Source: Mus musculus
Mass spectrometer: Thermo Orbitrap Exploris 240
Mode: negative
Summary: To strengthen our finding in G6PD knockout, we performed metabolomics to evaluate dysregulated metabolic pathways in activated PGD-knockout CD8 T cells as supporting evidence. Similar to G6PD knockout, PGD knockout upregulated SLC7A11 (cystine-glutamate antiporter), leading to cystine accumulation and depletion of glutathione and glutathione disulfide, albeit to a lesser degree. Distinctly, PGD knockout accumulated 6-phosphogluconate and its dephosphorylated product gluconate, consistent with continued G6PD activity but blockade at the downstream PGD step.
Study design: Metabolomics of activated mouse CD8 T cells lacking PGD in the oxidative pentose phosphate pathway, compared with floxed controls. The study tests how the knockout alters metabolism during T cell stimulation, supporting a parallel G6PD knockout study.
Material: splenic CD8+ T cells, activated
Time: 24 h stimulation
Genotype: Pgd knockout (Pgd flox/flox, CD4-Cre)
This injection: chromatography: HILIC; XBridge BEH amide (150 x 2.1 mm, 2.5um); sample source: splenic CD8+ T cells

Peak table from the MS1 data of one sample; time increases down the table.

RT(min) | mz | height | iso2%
3.95 | 202.091 | 4.7e5 | -
3.95 | 221.118 | 4.0e5 | -
3.95 | 225.008 | 3.5e5 | -
3.95 | 299.260 | 3.4e5 | -
3.95 | 365.116 | 2.9e5 | -
3.95 | 641.212 | 2.8e5 | -
3.95 | 213.150 | 2.8e5 | -
3.95 | 165.056 | 2.6e5 | -
3.95 | 335.223 | 2.5e5 | -
3.95 | 278.995 | 2.5e5 | -
3.95 | 209.155 | 1.9e5 | -
3.95 | 185.082 | 1.9e5 | -
3.95 | 236.075 | 1.8e5 | -
3.95 | 337.239 | 1.4e5 | -
3.95 | 311.223 | 1.4e5 | -
3.95 | 482.175 | 1.4e5 | -
3.95 | 229.050 | 1.4e5 | -
3.95 | 365.099 | 1.4e5 | -
3.95 | 370.107 | 1.2e5 | -
3.95 | 227.693 | 1.1e5 | -
3.95 | 242.547 | 1.1e5 | -
3.95 | 280.992 | 1.0e5 | -
3.95 | 361.237 | 1.0e5 | -
3.95 | 359.545 | 1.0e5 | -
3.95 | 243.196 | 9.4e4 | -
3.95 | 227.165 | 9.3e4 | -
3.95 | 192.049 | 9.2e4 | -
3.95 | 227.129 | 9.1e4 | -
3.95 | 667.191 | 8.6e4 | -
3.95 | 319.228 | 8.5e4 | -
3.95 | 359.221 | 8.4e4 | -
3.95 | 255.631 | 8.4e4 | -
3.95 | 216.106 | 8.2e4 | -
3.95 | 163.076 | 7.9e4 | -
3.95 | 169.123 | 7.9e4 | -
3.95 | 153.056 | 7.6e4 | -
3.95 | 295.228 | 7.2e4 | -
3.95 | 287.086 | 6.8e4 | -
3.95 | 321.092 | 6.7e4 | -
3.95 | 163.040 | 6.7e4 | -
3.95 | 172.040 | 6.5e4 | -
3.95 | 211.134 | 6.1e4 | -
3.95 | 321.244 | 6.0e4 | -
3.95 | 243.124 | 6.0e4 | -
3.95 | 157.992 | 6.0e4 | -
3.95 | 370.127 | 5.9e4 | -
3.95 | 518.152 | 5.7e4 | -
3.95 | 190.051 | 5.6e4 | -
3.95 | 209.082 | 5.4e4 | -
3.95 | 369.144 | 4.8e4 | -
3.95 | 283.228 | 4.6e4 | -
3.95 | 335.153 | 4.2e4 | -
3.95 | 183.103 | 3.7e4 | -
3.95 | 317.161 | 3.4e4 | -
3.97 | 89.024 | 7.2e5 | -
3.97 | 204.067 | 6.8e5 | -
3.97 | 766.540 | 6.2e5 | 13
3.97 | 117.056 | 5.3e5 | -
3.97 | 233.093 | 4.7e5 | -
3.97 | 202.079 | 4.6e5 | -
3.97 | 267.091 | 4.5e5 | -
3.97 | 333.593 | 4.3e5 | -
3.97 | 131.071 | 4.0e5 | -
3.97 | 764.525 | 4.0e5 | -
3.97 | 738.509 | 3.8e5 | 14
3.97 | 722.514 | 3.2e5 | 10
3.97 | 762.509 | 2.7e5 | -
3.97 | 200.075 | 2.5e5 | -
3.97 | 227.691 | 2.3e5 | -
3.97 | 746.514 | 2.3e5 | -
3.97 | 323.107 | 2.2e5 | -
3.97 | 230.138 | 2.2e5 | -
3.97 | 91.055 | 2.1e5 | -
3.97 | 407.632 | 2.1e5 | -
3.97 | 76.779 | 2.1e5 | -
3.97 | 171.103 | 2.1e5 | -
3.97 | 347.080 | 2.0e5 | -
3.97 | 750.545 | 2.0e5 | -
3.97 | 748.530 | 1.9e5 | -
3.97 | 790.540 | 1.9e5 | -
3.97 | 320.102 | 1.8e5 | -
3.97 | 313.239 | 1.6e5 | -
3.97 | 377.232 | 1.5e5 | -
3.97 | 185.118 | 1.5e5 | -
3.97 | 788.524 | 1.4e5 | -
3.97 | 187.098 | 1.4e5 | -
3.97 | 199.134 | 1.3e5 | -
3.97 | 305.097 | 1.3e5 | -
3.97 | 215.015 | 1.3e5 | -
3.97 | 353.232 | 1.2e5 | -
3.97 | 266.074 | 1.2e5 | -
3.97 | 159.103 | 1.1e5 | -
3.97 | 194.046 | 1.1e5 | -
3.97 | 201.113 | 1.0e5 | -
3.97 | 285.207 | 1.0e5 | -
3.97 | 173.118 | 9.8e4 | -
3.97 | 315.254 | 9.8e4 | -
3.97 | 187.134 | 9.5e4 | -
3.97 | 141.092 | 9.2e4 | -
3.97 | 127.076 | 9.2e4 | -
